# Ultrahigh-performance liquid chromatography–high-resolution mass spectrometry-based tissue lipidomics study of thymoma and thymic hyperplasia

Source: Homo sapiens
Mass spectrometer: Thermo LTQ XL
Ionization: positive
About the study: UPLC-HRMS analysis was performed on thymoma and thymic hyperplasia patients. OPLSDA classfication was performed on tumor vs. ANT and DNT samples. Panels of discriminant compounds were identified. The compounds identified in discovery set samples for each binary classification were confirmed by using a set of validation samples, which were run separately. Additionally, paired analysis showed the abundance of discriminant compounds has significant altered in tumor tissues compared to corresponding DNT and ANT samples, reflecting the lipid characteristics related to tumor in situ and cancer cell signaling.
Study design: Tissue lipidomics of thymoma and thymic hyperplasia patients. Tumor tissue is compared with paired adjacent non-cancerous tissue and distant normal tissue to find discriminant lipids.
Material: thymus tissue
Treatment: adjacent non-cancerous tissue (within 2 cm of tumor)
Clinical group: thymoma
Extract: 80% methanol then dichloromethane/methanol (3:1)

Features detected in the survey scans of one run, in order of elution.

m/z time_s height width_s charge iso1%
780.589 790 1.3e4 28 - -
152.947 790 3.1e3 16 - -
161.071 792 3.9e3 24 - -
429.367 792 3.5e3 17 - -
384.337 793 1.3e4 29 - -
429.396 793 1.2e4 14 - -
187.047 793 4.0e3 15 - -
384.311 794 3.0e3 29 - -
103.123 795 3.3e4 6 - -
195.123 795 7.5e3 62 - -
781.592 795 5.6e3 24 - -
384.365 795 5.2e3 34 - -
429.383 796 3.1e3 18 - -
324.217 797 8.3e3 159 - -
385.339 797 5.9e3 5 - -
160.181 797 5.2e3 103 - -
429.493 798 3.6e3 6 - -
624.648 798 3.4e3 16 - -
746.579 798 3.3e3 17 - -
437.344 800 7.3e3 190 - -
199.970 800 4.9e3 14 - -
384.374 800 3.6e3 21 - -
799.861 801 2.9e3 18 - -
199.967 802 6.1e3 14 - -
130.159 804 3.2e4 343 - -
623.644 804 6.8e3 17 - -
338.328 804 6.7e3 14 - -
151.061 804 3.9e3 37 - -
436.342 805 3.7e4 325 - -
114.091 805 7.5e3 26 - -
384.383 805 3.8e3 16 - -
199.964 807 5.4e3 6 - -
339.334 807 3.3e3 30 - -
338.335 808 3.7e3 9 - -
384.336 809 1.5e4 31 - -
429.393 809 1.0e4 9 - -
429.422 809 6.9e3 21 1 33
385.361 809 4.5e3 23 - -
158.118 809 3.1e3 62 - -
238.096 811 4.4e3 12 - -
